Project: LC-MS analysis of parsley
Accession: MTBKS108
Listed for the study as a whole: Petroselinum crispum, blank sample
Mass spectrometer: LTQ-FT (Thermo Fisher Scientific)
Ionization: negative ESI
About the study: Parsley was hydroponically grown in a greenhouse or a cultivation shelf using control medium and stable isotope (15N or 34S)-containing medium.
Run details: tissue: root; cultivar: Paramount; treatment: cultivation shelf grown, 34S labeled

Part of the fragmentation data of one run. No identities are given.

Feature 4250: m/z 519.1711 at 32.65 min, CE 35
mass  I (%)
147.0579  13
174.8881  8
177.0781  48
179.0374  34
193.0379  9
195.0801  7
219.0632  7
221.0323  29
262.9500  45
308.2217  8
339.2246  7
357.4175  8
381.1909  10
399.1292  12
437.2293  100
470.7515  6
489.2845  25
501.3400  93

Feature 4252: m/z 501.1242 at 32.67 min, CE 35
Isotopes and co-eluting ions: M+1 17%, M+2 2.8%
mass  I (%)
162.9543  100
175.0183  5
223.0851  6
325.1209  6
337.1762  22
339.2234  17
355.1293  6
439.1768  8
454.1659  5
455.3321  10
457.4170  4
482.2871  5
483.1773  15

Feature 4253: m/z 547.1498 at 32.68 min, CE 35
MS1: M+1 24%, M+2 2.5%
mass  I (%)
325.1233  5
385.1323  100
459.3068  4

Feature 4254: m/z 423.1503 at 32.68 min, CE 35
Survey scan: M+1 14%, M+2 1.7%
mass  I (%)
128.9389  7
130.9808  10
143.1150  5
157.0523  30
173.0461  35
174.9479  59
176.0312  5
191.0108  7
215.0308  9
305.2432  15
334.9851  5
361.2029  13
363.1889  66
364.2576  24
378.0076  5
387.2600  9
405.2535  100
406.2714  25

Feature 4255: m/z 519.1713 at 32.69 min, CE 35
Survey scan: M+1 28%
mass  I (%)
146.8674  5
161.0722  5
174.8647  7
177.0677  22
178.9722  24
193.0551  10
195.0708  12
221.1074  25
249.0840  5
337.2686  6
369.3112  9
387.3845  5
399.2371  12
437.1975  71
447.2352  4
457.2323  6
489.2352  15
501.1714  100

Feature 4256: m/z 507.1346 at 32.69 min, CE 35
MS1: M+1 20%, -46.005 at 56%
mass  I (%)
175.0996  5
351.1252  6
420.3782  4
421.3358  6
423.1692  100
424.9311  5
461.3094  83
463.1370  24
471.3945  6
475.8561  7
488.9999  25

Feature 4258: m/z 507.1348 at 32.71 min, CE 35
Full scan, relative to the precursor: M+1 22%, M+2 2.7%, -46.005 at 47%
mass  I (%)
257.1801  5
377.4313  9
423.3198  100
425.1454  12
445.4913  10
461.2237  46
462.3753  4
463.1186  11
469.2519  7
470.2002  13
489.5007  4

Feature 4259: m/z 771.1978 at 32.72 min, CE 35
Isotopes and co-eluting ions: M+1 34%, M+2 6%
mass  I (%)
271.1836  8
433.2469  8
591.2764  44
609.2396  100
651.3273  7

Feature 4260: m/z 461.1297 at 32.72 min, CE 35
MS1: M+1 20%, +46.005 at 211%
mass  I (%)
148.9635  9
167.0343  17
191.1071  7
209.0387  7
233.0514  13
239.0748  11
275.0314  5
293.1537  100
299.1992  12
341.2428  6
371.2242  37
401.0912  47

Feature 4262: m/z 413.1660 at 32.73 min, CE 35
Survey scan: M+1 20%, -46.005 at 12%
mass  I (%)
367.3096  100

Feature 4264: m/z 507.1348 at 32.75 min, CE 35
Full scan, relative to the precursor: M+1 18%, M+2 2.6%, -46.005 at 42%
mass  I (%)
169.0783  9
243.1769  14
272.0086  19
315.0726  11
347.4128  12
377.2232  12
383.4143  14
410.9352  24
419.9671  10
423.3307  85
425.0835  49
445.3343  13
452.9361  15
461.1167  100
463.1458  33
477.2033  8
488.9334  37
497.9490  15

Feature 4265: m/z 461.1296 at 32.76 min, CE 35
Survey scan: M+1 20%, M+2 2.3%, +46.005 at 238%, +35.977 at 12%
mass  I (%)
148.9645  12
166.9572  19
191.0471  4
209.0629  5
221.1208  5
233.1165  11
239.1238  10
275.0854  4
293.1859  100
299.1363  14
341.1837  6
371.2099  41
401.2255  47

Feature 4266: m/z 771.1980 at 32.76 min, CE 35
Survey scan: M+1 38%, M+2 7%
mass  I (%)
271.0944  7
433.3069  7
591.2596  41
609.2335  100
651.2258  6

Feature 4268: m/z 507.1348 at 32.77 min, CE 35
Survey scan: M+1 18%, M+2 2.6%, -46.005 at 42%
mass  I (%)
220.8317  11
291.1154  9
307.8765  16
322.2522  9
332.1602  11
420.2779  11
421.2852  13
422.0172  11
423.3313  10
424.2992  14
426.0105  9
445.2904  14
461.2557  28
462.2636  100
464.0669  39
470.2918  8
489.4078  8
490.3191  78

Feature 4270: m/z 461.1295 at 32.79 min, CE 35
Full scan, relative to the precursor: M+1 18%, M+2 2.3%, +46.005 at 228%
mass  I (%)
149.0362  13
151.9481  4
167.0366  21
190.9581  5
209.1023  8
221.1091  5
233.0845  13
239.1669  7
293.1564  100
299.1418  12
341.0891  8
371.0966  41
401.1328  38

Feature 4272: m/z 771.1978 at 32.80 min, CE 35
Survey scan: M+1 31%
mass  I (%)
271.1654  6
433.3129  9
591.2574  40
609.2549  100
651.1761  8

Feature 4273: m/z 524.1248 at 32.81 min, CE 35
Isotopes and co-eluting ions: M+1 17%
mass  I (%)
156.9122  6
160.9117  5
173.2018  4
174.8880  5
179.2095  4
293.2946  5
347.1553  14
418.2867  6
461.2363  100
463.2179  13
464.2355  12
478.1378  19
488.6637  5
494.4187  7
505.2962  11
506.3407  11

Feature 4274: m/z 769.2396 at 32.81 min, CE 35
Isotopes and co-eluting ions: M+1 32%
mass  I (%)
293.1238  16
305.3695  5
461.3141  100
709.1932  14
725.3458  12

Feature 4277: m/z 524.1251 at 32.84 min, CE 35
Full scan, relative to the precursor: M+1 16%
mass  I (%)
157.0573  5
160.9779  7
174.9700  6
175.8336  6
185.2133  6
335.1408  6
347.2056  12
405.3813  6
438.3846  7
461.2439  100
463.3424  16
464.2247  12
479.2407  5
484.3785  7
487.4233  9
493.1217  5
505.3600  45
506.3271  27

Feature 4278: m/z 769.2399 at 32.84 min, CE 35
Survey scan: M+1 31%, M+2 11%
mass  I (%)
263.0394  8
293.1850  8
357.2064  5
461.2439  100
707.3784  6
709.3568  11
725.3720  31
750.2951  13
751.4262  8

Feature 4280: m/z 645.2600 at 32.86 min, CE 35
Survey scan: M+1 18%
mass  I (%)
451.2897  8
469.2910  78
483.3408  6
565.4395  5
585.4211  9
627.3734  100

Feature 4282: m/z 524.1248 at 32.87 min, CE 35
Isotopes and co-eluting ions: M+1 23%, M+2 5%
mass  I (%)
173.1588  11
174.8913  17
275.1862  8
276.0878  6
329.2657  6
335.1555  6
347.1730  22
348.3596  7
405.2449  13
417.2318  7
444.3978  6
461.1638  100
463.2914  30
464.1622  13
484.3206  8
488.2737  15
505.3056  39
506.3682  24

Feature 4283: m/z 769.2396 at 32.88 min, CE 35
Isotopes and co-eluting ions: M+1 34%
mass  I (%)
263.0595  4
289.1605  5
299.1633  9
307.1904  9
371.2205  17
429.9386  5
461.0916  100
466.8799  6
535.0886  8
578.2967  8
633.3292  5
667.6229  12
707.1039  12
709.3643  12
725.2874  13
733.4302  6
751.4556  7
754.0236  5

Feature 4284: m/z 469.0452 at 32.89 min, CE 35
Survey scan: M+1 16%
mass  I (%)
383.1045  48
425.1030  100
451.1249  5

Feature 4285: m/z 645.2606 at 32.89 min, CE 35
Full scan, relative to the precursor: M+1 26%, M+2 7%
mass  I (%)
307.2111  19
451.1940  8
469.4223  78
483.4384  6
583.3307  5
585.4048  17
599.2746  5
601.2459  5
609.5350  5
627.3652  100

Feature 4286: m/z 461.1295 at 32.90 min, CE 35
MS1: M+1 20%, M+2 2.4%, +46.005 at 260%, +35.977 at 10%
mass  I (%)
148.9334  22
167.0532  23
168.0084  13
209.0547  7
233.0142  10
238.8933  9
240.1418  6
293.0842  100
294.2275  68
299.2093  8
300.2736  5
371.1935  26
372.2329  42
401.0924  30
402.2224  72
418.2142  8
443.7512  6

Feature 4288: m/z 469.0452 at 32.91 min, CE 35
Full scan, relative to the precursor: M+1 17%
mass  I (%)
383.1137  52
425.0901  100
451.0716  5

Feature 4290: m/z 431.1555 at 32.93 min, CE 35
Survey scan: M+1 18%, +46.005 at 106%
mass  I (%)
130.9465  20
136.9900  6
142.8970  9
148.9655  60
178.8897  6
191.0007  22
220.8718  5
233.2186  7
251.0366  9
293.1227  4
299.2149  100
341.2098  4
385.2502  12
396.3315  6
400.1222  5
412.9091  10

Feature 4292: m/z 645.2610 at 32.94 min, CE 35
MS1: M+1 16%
mass  I (%)
307.2420  13
451.2220  9
469.3570  87
483.4973  5
549.4209  5
565.3475  13
585.0587  7
591.5227  4
599.1454  6
609.2885  10
627.3309  100
628.5091  5

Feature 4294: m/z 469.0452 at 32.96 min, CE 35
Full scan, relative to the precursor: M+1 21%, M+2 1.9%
mass  I (%)
383.1150  50
425.0953  100
451.1300  4

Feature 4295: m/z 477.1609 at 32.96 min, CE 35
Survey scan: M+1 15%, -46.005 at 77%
mass  I (%)
178.8951  10
254.0243  14
272.1387  11
290.0968  7
326.0626  7
380.6588  9
391.2208  17
394.2577  15
416.4317  9
417.2261  10
430.4083  15
431.2218  100
432.9677  25
434.0589  23
435.3227  13
446.3037  9
458.2091  16
459.2238  13

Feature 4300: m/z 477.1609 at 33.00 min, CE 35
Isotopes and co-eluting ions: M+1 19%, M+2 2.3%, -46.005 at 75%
mass  I (%)
282.9765  7
306.2768  7
310.2367  7
315.2921  8
345.3799  11
351.2142  11
354.1840  7
395.2577  7
417.3118  27
429.0721  9
430.0766  10
431.2328  100
432.9401  45
434.2670  10
435.2536  12
441.3504  10
458.2731  25
459.2546  45

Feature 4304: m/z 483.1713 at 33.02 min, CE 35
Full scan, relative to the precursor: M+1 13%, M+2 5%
mass  I (%)
159.0427  39
230.9701  8
261.1534  22
321.1750  100
341.1976  4
439.2431  5

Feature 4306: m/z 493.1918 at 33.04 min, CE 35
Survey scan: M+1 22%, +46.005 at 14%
mass  I (%)
148.8982  100
157.0211  25
167.1034  62
186.9865  32
191.0510  94
209.0499  24
251.0456  48
252.9015  21
269.2262  43
293.2448  27
325.2991  77
329.0764  24
331.1938  30
369.3091  26
447.3654  22
449.4489  43
474.2459  43
475.3370  55

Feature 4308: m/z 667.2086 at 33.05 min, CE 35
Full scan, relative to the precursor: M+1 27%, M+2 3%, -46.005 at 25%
mass  I (%)
243.1181  33
359.2457  50
477.2303  14
479.3630  34
497.7770  34
521.3704  25
529.2123  100
533.1360  22
541.7110  32
544.6746  25
552.6561  38
576.4763  23
577.2754  63
581.5316  38
621.1329  54
623.4640  73
637.3756  41
649.2359  21

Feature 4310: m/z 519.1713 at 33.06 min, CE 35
mass  I (%)
161.1022  16
177.0571  20
178.9580  44
220.8843  29
262.1189  21
262.9776  29
337.2352  15
357.2168  32
399.1549  25
433.3458  41
435.2780  17
437.1355  100
459.4895  20
473.1062  15
475.2427  37
489.1934  16
500.8111  26
501.4733  54

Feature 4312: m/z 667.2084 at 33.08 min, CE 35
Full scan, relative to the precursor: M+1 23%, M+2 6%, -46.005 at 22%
mass  I (%)
242.9743  25
403.2574  16
413.4058  17
425.1190  22
477.1940  19
485.2626  19
499.3181  15
538.3824  19
545.4604  20
551.2225  16
585.1462  15
591.1693  22
603.8974  33
620.6343  15
621.4068  21
623.4164  100
648.8043  47
658.0312  51

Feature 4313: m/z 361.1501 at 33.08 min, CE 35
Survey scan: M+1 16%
mass  I (%)
113.0068  14
115.0867  15
118.9667  14
137.0060  13
139.0456  7
142.9545  10
161.0220  8
163.0548  100
179.0287  16
181.0753  16
183.0954  13
199.1444  15
223.1283  4
249.1781  12
301.2558  5
317.0043  4
343.2283  24

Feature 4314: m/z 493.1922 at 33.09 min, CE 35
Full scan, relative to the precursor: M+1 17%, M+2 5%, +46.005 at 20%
mass  I (%)
149.1058  100
157.1319  33
161.0318  24
183.1019  30
186.9596  64
190.9542  89
193.0066  25
319.3932  30
377.3077  30
387.3027  26
395.3473  36
406.1076  36
411.0847  28
447.2220  67
449.1638  88
464.0812  27
474.4342  29
475.1789  34

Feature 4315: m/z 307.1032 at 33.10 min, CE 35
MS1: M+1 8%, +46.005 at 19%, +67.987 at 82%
mass  I (%)
135.8923  9
150.1006  9
152.8443  19
191.0998  88
192.0988  100
219.0974  70
225.0945  22
227.1571  16
232.7607  9
241.0954  60
245.1311  13
253.1060  46
261.0490  90
263.1283  60
264.0839  10
277.1451  10
287.1129  9
289.1708  43

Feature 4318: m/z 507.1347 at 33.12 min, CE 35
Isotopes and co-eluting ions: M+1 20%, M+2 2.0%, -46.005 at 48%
mass  I (%)
207.1029  7
229.1917  15
234.8943  7
299.1904  8
326.3805  6
333.7445  9
345.2817  41
361.1960  17
421.1979  8
423.1513  7
447.1467  12
453.1415  20
461.2762  100
462.9979  32
470.3039  10
475.2179  8
488.1038  6
489.1976  60

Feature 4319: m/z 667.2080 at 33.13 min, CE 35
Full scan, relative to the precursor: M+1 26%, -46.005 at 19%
mass  I (%)
280.3126  45
309.1386  25
346.1468  20
393.2943  21
451.2799  24
489.7615  25
491.5378  48
499.1983  79
517.3616  33
529.1786  32
538.5846  17
569.3229  66
579.5527  29
583.4541  100
591.3867  25
621.9750  25
623.4206  83
649.2198  80

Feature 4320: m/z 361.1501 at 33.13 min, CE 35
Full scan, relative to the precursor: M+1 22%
mass  I (%)
113.0130  13
115.0075  13
118.9478  13
125.0857  6
131.0322  5
137.0017  27
139.1054  8
143.0731  7
160.8968  8
163.0750  100
178.8932  12
180.8828  9
183.0436  16
199.0399  21
249.0648  5
317.0475  5
341.0946  6
343.1010  31

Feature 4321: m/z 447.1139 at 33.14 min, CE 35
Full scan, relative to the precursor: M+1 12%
mass  I (%)
135.0173  9
153.0010  100
233.1301  6
293.1445  6
403.1854  15

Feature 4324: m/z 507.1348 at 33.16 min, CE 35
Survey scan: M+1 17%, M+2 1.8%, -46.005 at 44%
mass  I (%)
207.0919  7
269.2520  10
319.0334  17
337.9595  8
345.2989  35
377.0535  18
378.1332  15
412.0095  6
413.4664  21
423.5207  8
425.2779  6
427.5061  17
430.4518  7
433.4948  8
447.1574  8
461.2500  100
463.2905  70
489.1832  46

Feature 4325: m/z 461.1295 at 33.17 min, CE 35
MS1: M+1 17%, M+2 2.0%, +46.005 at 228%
mass  I (%)
149.0021  12
166.9999  18
209.0590  6
221.0719  5
233.1515  12
239.1030  8
275.1204  5
293.1752  100
299.2025  9
341.1840  7
371.1852  41
401.1555  40

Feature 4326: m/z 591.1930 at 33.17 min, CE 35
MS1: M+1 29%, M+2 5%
mass  I (%)
179.0416  65
221.1644  11
235.0733  8
349.2885  12
391.2076  25
393.3334  8
411.2197  100
450.2326  28
451.2800  14
461.2382  70
462.1998  26
473.3712  10
511.4116  7
529.3801  8
531.3539  34
547.2135  19
554.5898  8
573.2661  60

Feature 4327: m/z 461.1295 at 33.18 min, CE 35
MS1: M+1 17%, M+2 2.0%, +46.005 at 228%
mass  I (%)
148.9059  7
167.0591  23
168.0870  8
190.9617  5
209.1221  8
220.9433  5
233.0390  6
234.0686  6
240.1322  5
275.1347  5
293.1088  100
294.1584  49
299.1326  10
300.2122  5
371.1827  22
372.2415  23
401.2097  26
402.2548  29

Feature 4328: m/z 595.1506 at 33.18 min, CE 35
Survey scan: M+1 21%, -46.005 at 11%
mass  I (%)
266.0711  9
274.1929  11
335.3047  10
391.4193  8
414.3907  19
431.4939  11
433.4692  15
466.4548  19
471.4473  8
479.2299  15
480.9810  9
489.1445  12
505.2192  16
524.2835  9
535.3167  10
549.1992  71
551.3361  56
577.2609  100

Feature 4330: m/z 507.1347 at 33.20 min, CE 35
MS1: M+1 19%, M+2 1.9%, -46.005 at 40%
mass  I (%)
205.1902  7
302.2013  6
327.1759  15
344.6813  7
355.2288  13
378.3112  5
423.1744  13
427.0169  8
445.3451  9
449.4307  4
461.2262  100
463.2307  11
477.1596  13
489.0053  9
498.9030  19

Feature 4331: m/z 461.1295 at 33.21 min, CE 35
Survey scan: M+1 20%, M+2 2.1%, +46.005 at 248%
mass  I (%)
148.9170  11
167.0439  20
209.1229  8
221.0682  4
232.9570  16
239.0867  10
275.1662  4
293.1559  100
299.1647  8
341.2655  6
371.1870  32
401.1569  43

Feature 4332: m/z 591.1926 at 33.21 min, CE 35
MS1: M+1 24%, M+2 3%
mass  I (%)
175.0865  6
179.0760  51
235.0525  4
253.2248  4
277.2088  5
349.1579  6
391.1407  4
393.2678  6
401.4203  9
411.2668  100
451.3909  9
461.1361  14
462.0866  11
511.4505  5
531.2962  33
547.4414  12
559.3149  7
573.2892  68

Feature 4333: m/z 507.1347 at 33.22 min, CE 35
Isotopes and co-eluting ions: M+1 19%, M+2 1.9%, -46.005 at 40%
mass  I (%)
166.8850  15
331.1346  14
343.2346  21
346.3567  15
361.3068  33
379.4503  54
386.0682  13
412.2411  16
427.3776  15
444.4599  23
449.2252  15
461.2768  91
462.2835  100
463.4227  15
472.2088  25
489.3970  40
490.4161  57
492.4062  13

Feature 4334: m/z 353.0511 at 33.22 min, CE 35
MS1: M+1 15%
mass  I (%)
140.9729  27
167.0135  49
185.0593  43
203.0680  100

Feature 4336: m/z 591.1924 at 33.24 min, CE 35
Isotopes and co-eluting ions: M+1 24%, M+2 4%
mass  I (%)
174.9486  11
179.0723  49
252.9750  9
337.1090  7
349.2831  5
367.3867  5
401.1207  10
411.3349  100
429.3478  6
450.2775  6
461.2804  13
462.0745  5
473.3538  11
531.2685  31
547.3295  10
555.2999  13
559.2717  11
573.2761  63

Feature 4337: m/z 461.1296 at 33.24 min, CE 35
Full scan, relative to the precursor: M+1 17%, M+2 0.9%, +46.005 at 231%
mass  I (%)
148.9953  10
151.9444  4
167.0792  15
209.1104  11
221.0511  6
233.0777  12
239.1258  9
275.0699  6
293.1059  100
299.1465  8
341.2440  5
371.2008  40
401.1386  43

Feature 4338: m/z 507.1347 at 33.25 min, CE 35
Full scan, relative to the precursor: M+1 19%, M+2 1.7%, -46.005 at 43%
mass  I (%)
168.9225  19
181.0498  13
213.2578  16
235.0029  10
308.1375  18
358.2645  27
390.0749  11
391.3049  31
409.0625  9
419.9518  11
432.5001  10
445.1263  12
452.1386  12
461.4056  19
462.2933  100
464.3158  44
488.2443  10
489.6664  28

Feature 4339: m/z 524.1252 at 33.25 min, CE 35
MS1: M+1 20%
mass  I (%)
157.0993  7
273.2758  13
348.9536  11
361.2561  16
362.2335  6
394.3066  5
408.1613  14
441.9681  19
443.0456  4
461.1568  100
470.5438  9
478.0849  14
479.2614  6
484.2285  43
485.1420  9
505.4987  26
506.2532  42

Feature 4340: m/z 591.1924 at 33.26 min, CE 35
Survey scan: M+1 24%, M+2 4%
mass  I (%)
175.0371  7
179.0371  47
180.1375  9
221.1359  7
235.1379  8
349.0311  9
367.2998  8
411.1945  100
412.2460  17
473.3284  6
511.3947  4
531.2316  38
532.3026  7
559.2227  5
573.2050  48
574.2579  25

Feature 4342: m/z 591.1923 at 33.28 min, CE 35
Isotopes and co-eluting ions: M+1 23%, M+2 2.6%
mass  I (%)
174.8952  5
179.1068  52
221.1894  5
349.1752  9
401.2477  9
411.2028  100
412.2789  14
473.4487  9
474.2162  4
531.1959  33
532.5149  6
573.2379  59
574.2840  14

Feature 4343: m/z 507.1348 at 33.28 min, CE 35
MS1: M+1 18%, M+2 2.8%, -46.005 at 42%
mass  I (%)
210.2333  8
238.0782  7
253.0623  7
277.1049  7
328.0659  7
358.2929  26
373.3660  8
376.1299  10
392.3755  12
410.2583  14
446.2394  18
461.6916  100
464.1861  43
476.2621  19
477.4999  22
478.4352  10
489.0214  9
490.1434  65

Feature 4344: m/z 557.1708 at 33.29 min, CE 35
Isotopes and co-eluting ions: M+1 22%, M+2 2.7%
mass  I (%)
349.1420  5
511.3277  5
513.2562  100
539.3992  5

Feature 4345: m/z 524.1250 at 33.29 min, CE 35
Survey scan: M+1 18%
mass  I (%)
394.2170  8
408.4877  5
436.1153  5
454.5505  5
461.1619  100
464.1945  4
477.2537  4
478.2517  14
484.3075  64
489.1664  7
505.3951  17
506.3530  16

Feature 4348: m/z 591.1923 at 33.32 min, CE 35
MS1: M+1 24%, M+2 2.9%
mass  I (%)
175.0261  6
179.0713  50
180.0902  7
217.1118  5
221.1723  10
235.0560  9
337.0767  5
349.2454  13
393.1754  6
401.3223  8
411.1914  100
412.2786  10
511.3073  5
531.3199  23
532.2809  12
548.3495  4
573.2180  53
574.3531  12

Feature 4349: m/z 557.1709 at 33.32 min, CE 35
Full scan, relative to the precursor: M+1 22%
mass  I (%)
271.1418  5
349.2209  13
376.1452  10
381.2406  5
511.0850  6
513.3384  100
539.0670  9
555.1498  5

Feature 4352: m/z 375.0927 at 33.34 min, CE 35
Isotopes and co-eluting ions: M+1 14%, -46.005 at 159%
mass  I (%)
172.9382  33
213.1173  99
255.1632  19
257.0331  20
259.1760  42
260.1744  13
282.9988  16
293.1216  17
294.0995  23
312.1087  11
315.3549  9
327.1987  62
329.1173  32
331.0319  68
331.9955  24
345.2230  52
357.2115  24
360.1946  100

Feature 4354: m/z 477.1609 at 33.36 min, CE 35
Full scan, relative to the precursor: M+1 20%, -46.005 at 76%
mass  I (%)
233.0189  6
253.2528  9
254.2377  12
269.1864  7
271.0797  12
279.0773  25
328.8134  6
347.1611  6
361.1823  12
387.0389  12
417.2583  20
418.3645  17
431.2740  100
433.1095  13
435.1634  21
440.9703  8
458.2766  27
459.2492  10

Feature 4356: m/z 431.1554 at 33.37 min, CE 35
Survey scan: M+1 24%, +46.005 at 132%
mass  I (%)
130.9732  35
142.9354  6
148.8779  94
160.8638  10
191.1042  29
220.8969  7
251.0546  21
299.2108  100
341.2714  8
349.1042  13
363.2785  7
368.4477  8
384.1276  7
385.1960  54
387.0575  10
395.1736  6
410.9639  12
413.3817  20

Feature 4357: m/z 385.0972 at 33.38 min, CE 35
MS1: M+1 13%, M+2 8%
mass  I (%)
122.9309  100
204.9429  19
223.0966  41
325.1073  15
339.1918  21

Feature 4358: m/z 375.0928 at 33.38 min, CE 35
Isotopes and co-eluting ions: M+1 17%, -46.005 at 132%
mass  I (%)
110.8903  27
168.9309  12
172.9416  14
197.9792  12
213.0666  70
244.0918  9
259.0273  33
271.2379  7
293.2747  32
295.1264  14
303.0355  7
309.2266  8
312.2596  8
327.2530  32
329.2116  38
331.1218  38
356.8235  32
360.2087  100

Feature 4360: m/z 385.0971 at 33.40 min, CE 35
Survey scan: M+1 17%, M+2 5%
mass  I (%)
122.8889  100
205.0488  19
223.0320  48
325.1307  16
339.2782  16

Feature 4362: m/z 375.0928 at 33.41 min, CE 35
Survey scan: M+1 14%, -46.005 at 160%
mass  I (%)
111.0191  13
169.0529  20
172.9481  22
213.0831  100
243.2873  9
255.2595  18
259.1530  34
267.2168  9
269.1423  9
283.2209  10
287.0545  11
293.1960  20
315.1273  14
327.1685  69
329.3189  33
345.1631  10
357.1538  35
360.1321  31

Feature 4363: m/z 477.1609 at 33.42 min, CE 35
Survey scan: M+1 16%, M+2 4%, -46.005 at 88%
mass  I (%)
227.1024  10
243.1136  8
267.0453  9
279.1136  8
293.0943  5
315.1147  19
329.1666  7
347.2433  6
379.1990  7
387.0661  5
415.0471  5
417.2678  45
418.3860  7
430.0831  8
431.2667  100
435.2811  7
458.1254  14
459.1088  32

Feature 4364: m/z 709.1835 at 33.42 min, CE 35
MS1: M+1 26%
mass  I (%)
665.2415  100
